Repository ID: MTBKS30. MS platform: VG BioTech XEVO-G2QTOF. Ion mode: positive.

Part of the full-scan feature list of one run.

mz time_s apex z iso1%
616.301 371 3.1e2 - -
128.950 371 3.1e2 - -
453.269 371 2.3e2 1 48
139.991 371 2.1e2 - -
183.137 371 1.3e2 - -
133.100 371 1.3e2 - -
137.986 371 1.3e2 - -
186.981 371 1.2e2 - -
110.020 371 3.5e2 - -
467.248 371 2.3e2 - -
295.230 371 1.9e2 - -
459.306 371 1.9e2 - -
634.305 372 3.9e2 - -
184.987 372 2.9e2 - -
688.266 372 2.2e2 - -
156.991 372 1.7e2 - -
560.294 372 1.5e2 - -
130.007 372 2.5e2 - -
190.958 372 2.4e2 - -
616.291 372 2.3e2 - -
239.166 372 1.8e2 - -
171.993 372 1.5e2 - -
483.211 372 1.4e2 - -
111.984 372 1.3e2 - -
511.201 372 4.6e2 - -
158.000 372 3.3e2 - -
186.955 372 3.2e2 - -
153.128 373 4.0e2 - -
467.242 373 2.0e2 - -
635.305 373 1.5e2 - -
213.146 373 1.3e2 - -
171.145 373 1.7e2 - -
281.175 373 1.4e2 - -
465.229 373 3.0e2 - -
133.103 373 1.8e2 - -
295.224 373 1.7e2 - -
453.263 373 1.6e2 - -
293.211 373 1.3e2 - -
239.161 373 1.3e2 - -
163.039 374 3.8e2 - -
541.212 374 2.7e2 - -
634.317 374 2.6e2 - -
512.197 374 1.8e2 - -
199.989 374 1.7e2 - -
128.949 374 2.8e2 - -
130.969 374 2.0e2 - -
639.190 374 1.7e2 - -
689.341 374 1.6e2 - -
149.132 374 1.3e2 - -
639.175 374 4.3e2 1 28
616.302 374 2.0e2 - -
169.978 375 3.3e2 - -
171.148 375 1.9e2 - -
154.991 375 1.5e2 - -
156.986 375 1.2e2 - -
400.355 375 3.4e2 - -
634.288 375 2.3e2 - -
111.520 376 2.6e2 - -
186.955 376 2.0e2 - -
277.214 376 1.8e2 - -
171.135 376 1.4e2 - -
449.112 377 2.6e2 - -
712.176 377 1.3e2 - -
197.158 377 1.3e2 - -
188.955 377 1.9e2 - -
186.981 378 1.7e2 - -
483.240 378 1.2e2 - -
675.216 378 1.7e2 - -
689.362 378 1.3e2 - -
171.139 378 2.2e2 - -
147.932 378 2.0e2 - -
169.981 378 1.7e2 - -
423.304 378 1.3e2 - -
709.385 379 1.8e2 - -
112.519 379 1.3e2 - -
423.292 379 4.0e2 - -
595.185 379 1.4e2 - -
830.393 379 1.3e2 - -
185.151 379 1.3e2 - -
165.983 379 1.2e2 - -
616.310 379 1.4e2 - -
708.362 380 4.1e2 - -
219.172 380 2.5e2 - -
225.148 380 2.0e2 - -
139.988 380 2.9e2 - -
153.123 380 2.3e2 - -
133.102 380 1.6e2 - -
154.990 380 1.4e2 - -
708.378 380 3.0e2 - -
113.016 380 1.8e2 - -
184.984 381 3.6e2 - -
565.147 381 3.3e2 1 40
169.122 381 2.9e2 - -
572.263 381 1.9e2 - -
241.182 381 1.4e2 - -
153.126 381 3.2e2 - -
572.245 381 2.2e2 - -
169.125 382 1.8e2 - -
510.198 382 2.1e2 - -
195.993 382 1.4e2 - -
128.954 382 3.5e2 - -
163.042 382 2.6e2 - -
227.126 382 2.2e2 - -
141.960 382 1.4e2 - -
87.043 382 1.4e2 - -
634.303 382 1.8e2 - -
565.169 382 1.7e2 - -
89.504 382 1.3e2 - -
565.136 383 2.2e2 - -
139.985 383 2.6e2 - -
449.106 383 2.2e2 - -
149.930 383 2.2e2 - -
155.106 383 2.2e2 - -
109.101 383 2.2e2 - -
223.989 383 1.5e2 - -
197.150 383 1.3e2 - -
158.001 383 4.2e2 - -
186.958 383 3.0e2 - -
223.171 383 1.9e2 - -
91.503 383 1.2e2 - -
616.287 384 2.0e2 - -
537.215 384 1.4e2 - -
163.039 384 3.6e2 - -
295.225 384 3.2e2 - -
130.008 384 2.8e2 - -
367.187 384 1.6e2 - -
169.978 384 3.5e2 - -
293.205 384 2.1e2 - -
199.170 384 1.3e2 - -
516.271 384 2.9e2 - -
90.506 384 2.6e2 - -
609.172 384 1.9e2 - -
113.017 384 1.6e2 - -
529.210 384 4.8e2 - -
516.260 384 3.5e2 - -
499.236 384 2.9e2 - -
209.155 384 2.3e2 - -
182.959 384 1.4e2 - -
113.965 384 1.2e2 - -
481.226 385 4.4e2 1 44
135.118 385 1.7e2 - -
544.291 385 4.0e2 - -
171.141 385 1.8e2 - -
169.119 385 1.7e2 - -
141.987 385 1.3e2 - -
158.002 385 4.2e2 - -
537.185 385 3.8e2 - -
565.210 385 2.2e2 - -
130.006 385 2.2e2 - -
512.203 385 1.8e2 - -
167.144 385 1.3e2 - -
139.988 387 3.2e2 - -
153.125 387 2.8e2 - -
130.966 387 2.3e2 - -
197.156 387 2.0e2 - -
147.929 387 1.9e2 - -
102.032 387 1.4e2 - -
515.217 387 1.4e2 - -
139.109 387 1.3e2 - -
689.318 387 2.3e2 - -
154.991 387 1.3e2 - -
135.115 387 2.0e2 - -
689.303 387 1.9e2 - -
595.262 387 1.8e2 - -
195.994 387 1.7e2 - -
91.504 387 1.4e2 - -
443.323 387 3.7e2 - -
672.265 387 1.9e2 - -
184.988 387 1.4e2 - -
535.233 388 3.1e2 - -
675.240 388 2.8e2 - -
111.520 388 2.2e2 - -
672.289 388 1.8e2 - -
144.982 388 1.2e2 - -
565.220 388 2.1e2 - -
711.375 388 1.7e2 - -
553.260 388 1.2e2 - -
444.306 388 1.7e2 - -
407.280 389 2.8e2 - -
443.301 389 1.9e2 - -
128.949 389 1.7e2 - -
553.240 389 1.3e2 - -
590.198 389 3.9e2 - -
673.352 389 1.8e2 - -
553.250 389 1.6e2 - -
461.331 389 1.4e2 - -
547.200 390 2.6e2 - -
115.964 390 1.3e2 - -
182.965 390 1.3e2 - -
295.223 390 1.4e2 - -
90.502 390 1.4e2 - -
407.301 390 4.0e2 - -
425.315 390 2.5e2 - -
153.127 391 4.5e2 - -
711.395 391 1.3e2 - -
141.983 391 1.6e2 - -
157.122 391 1.3e2 - -
169.976 391 2.6e2 - -
209.153 391 1.3e2 - -
128.952 392 2.7e2 - -
90.507 392 2.4e2 - -
169.981 392 1.8e2 - -
149.930 392 1.4e2 - -
185.151 392 1.3e2 - -
443.311 392 3.4e2 - -
135.117 392 2.6e2 - -
565.221 392 2.2e2 - -
139.987 392 2.1e2 - -
111.522 392 1.8e2 - -
295.229 392 1.5e2 - -
186.976 392 1.3e2 - -
609.158 392 2.2e2 - -
188.955 392 2.1e2 - -
147.931 392 1.6e2 - -
566.224 392 1.5e2 - -
709.376 393 1.8e2 - -
171.146 393 1.7e2 - -
355.106 393 1.7e2 - -
253.180 393 1.6e2 - -
171.990 393 1.3e2 - -
199.168 393 1.6e2 - -
565.210 393 4.1e2 - -
163.038 393 4.0e2 - -
223.988 393 2.1e2 - -
199.988 393 1.2e2 - -
128.949 394 2.5e2 - -
190.958 394 2.1e2 - -
277.212 394 1.4e2 - -
171.138 394 1.8e2 - -
186.957 394 2.3e2 - -
130.009 395 1.6e2 - -
449.108 395 3.1e2 - -
112.520 395 2.0e2 - -
163.036 395 2.6e2 - -
111.519 395 2.3e2 - -
197.152 395 2.1e2 - -
154.988 395 1.6e2 - -
110.019 397 4.1e2 - -
90.505 397 2.5e2 - -
89.506 397 1.8e2 - -
186.981 397 1.6e2 - -
182.986 397 1.3e2 - -
530.206 397 3.7e2 - -
556.247 397 2.9e2 - -
544.218 398 4.6e2 - -
510.186 398 3.7e2 - -
304.572 398 3.3e2 - -
316.604 398 1.9e2 - -
326.082 398 1.5e2 - -
139.113 398 1.2e2 - -
556.258 399 2.8e2 - -
568.212 399 2.7e2 - -
332.085 399 2.2e2 - -
333.578 399 2.0e2 - -
1053.379 399 1.3e2 - -
529.224 400 3.9e2 - -
334.081 400 3.5e2 1 29
324.101 400 2.2e2 - -
837.437 400 2.0e2 - -
523.214 400 1.3e2 - -
149.931 401 2.0e2 - -
186.952 401 1.7e2 - -
549.157 401 2.0e2 - -
171.142 401 1.6e2 - -
223.167 401 1.5e2 - -
106.085 402 1.3e2 - -
836.436 402 3.8e2 - -
169.975 402 2.8e2 - -
183.136 402 2.0e2 - -
192.136 402 1.9e2 - -
89.508 402 1.3e2 - -
192.139 403 2.6e2 - -
148.058 403 1.5e2 - -
186.987 403 1.2e2 - -
186.958 403 1.8e2 - -
186.979 403 2.3e2 - -
495.199 405 3.0e2 - -
185.153 405 2.0e2 - -
112.516 405 1.6e2 - -
197.154 405 1.4e2 - -
156.991 405 1.4e2 - -
153.129 405 2.1e2 - -
141.984 405 1.6e2 - -
199.172 405 1.2e2 - -
167.142 405 1.9e2 - -
188.959 405 1.5e2 - -
579.182 406 3.7e2 - -
163.038 406 3.0e2 - -
130.049 406 2.0e2 - -
171.139 406 1.7e2 - -
131.531 406 1.4e2 - -
130.009 406 2.0e2 - -
209.156 406 1.3e2 - -
493.191 406 2.1e2 - -
528.188 406 1.4e2 - -
295.227 406 2.2e2 - -
253.182 406 1.4e2 - -
355.110 406 1.4e2 - -
509.185 407 4.1e2 - -
558.251 407 4.1e2 - -
111.522 407 2.9e2 - -
130.005 407 1.6e2 - -
557.257 407 1.3e2 - -
139.988 407 4.4e2 - -
449.108 407 2.5e2 - -
579.190 407 2.3e2 - -
223.988 407 2.0e2 - -
171.148 407 1.7e2 - -
154.967 407 1.2e2 - -
158.002 407 3.8e2 - -
128.951 407 2.2e2 - -
147.934 407 1.8e2 - -
188.960 407 1.6e2 - -
190.958 407 1.6e2 - -
113.018 407 1.9e2 - -
130.052 408 1.7e2 - -
110.023 408 2.0e2 - -
528.206 408 1.8e2 - -
123.118 408 1.3e2 - -
171.142 408 2.4e2 - -
186.960 409 1.6e2 - -
130.008 409 2.4e2 - -
141.980 409 1.7e2 - -
579.174 409 1.5e2 - -
922.433 409 3.5e2 - -
922.398 409 1.9e2 - -
228.198 409 1.8e2 - -
130.969 409 1.3e2 - -
565.203 410 1.3e2 - -
169.979 410 2.8e2 - -
113.019 410 1.8e2 - -
922.418 410 3.5e2 1 33
112.517 410 1.9e2 - -
158.002 411 2.8e2 - -
186.955 411 2.3e2 - -
211.167 411 2.2e2 - -
295.225 411 2.6e2 - -
147.932 411 2.0e2 - -
519.211 411 3.5e2 - -
156.988 411 1.7e2 - -
149.134 411 1.3e2 - -
607.160 411 1.3e2 - -
591.225 411 1.3e2 - -
565.228 412 1.3e2 - -
90.506 412 3.1e2 - -
113.016 412 2.0e2 - -
566.214 412 1.6e2 - -
110.016 412 1.9e2 - -
140.997 412 1.6e2 - -
609.166 412 1.4e2 - -
228.196 412 4.1e2 - -
527.200 412 2.5e2 - -
293.211 412 2.5e2 - -
171.993 412 1.3e2 - -
130.966 413 3.5e2 - -
141.983 413 1.9e2 - -
153.128 413 1.8e2 - -
167.144 413 1.4e2 - -
565.209 413 2.2e2 - -
223.169 413 1.8e2 - -
421.232 413 1.8e2 - -
180.101 413 1.7e2 - -
182.961 413 1.6e2 - -
193.160 413 1.3e2 - -
197.157 413 1.6e2 - -
147.929 414 2.1e2 - -
94.045 414 2.0e2 - -
156.989 414 1.6e2 - -
91.504 414 1.4e2 - -
130.968 414 1.4e2 - -
190.951 414 1.3e2 - -
653.331 414 1.9e2 - -
441.298 414 2.0e2 - -
671.364 414 1.7e2 - -
149.928 414 1.6e2 - -
199.168 414 1.4e2 - -
141.986 416 1.8e2 - -
102.013 416 1.5e2 - -
449.111 416 2.0e2 - -
211.167 416 1.7e2 - -
241.178 416 1.5e2 - -
630.258 416 1.4e2 - -
671.338 416 2.4e2 - -
171.135 416 1.5e2 - -
186.981 416 1.5e2 - -
181.122 416 4.5e2 - -
130.005 416 1.4e2 - -
211.173 417 1.8e2 - -
184.993 417 1.5e2 - -
115.965 417 1.2e2 - -
253.215 417 1.8e2 - -
149.133 417 1.8e2 - -
251.199 417 1.4e2 - -
169.976 417 2.4e2 - -
186.960 418 1.6e2 - -
301.283 418 1.4e2 - -
188.957 418 2.3e2 - -
109.102 418 1.7e2 - -
153.134 418 1.6e2 - -
190.958 418 1.5e2 - -
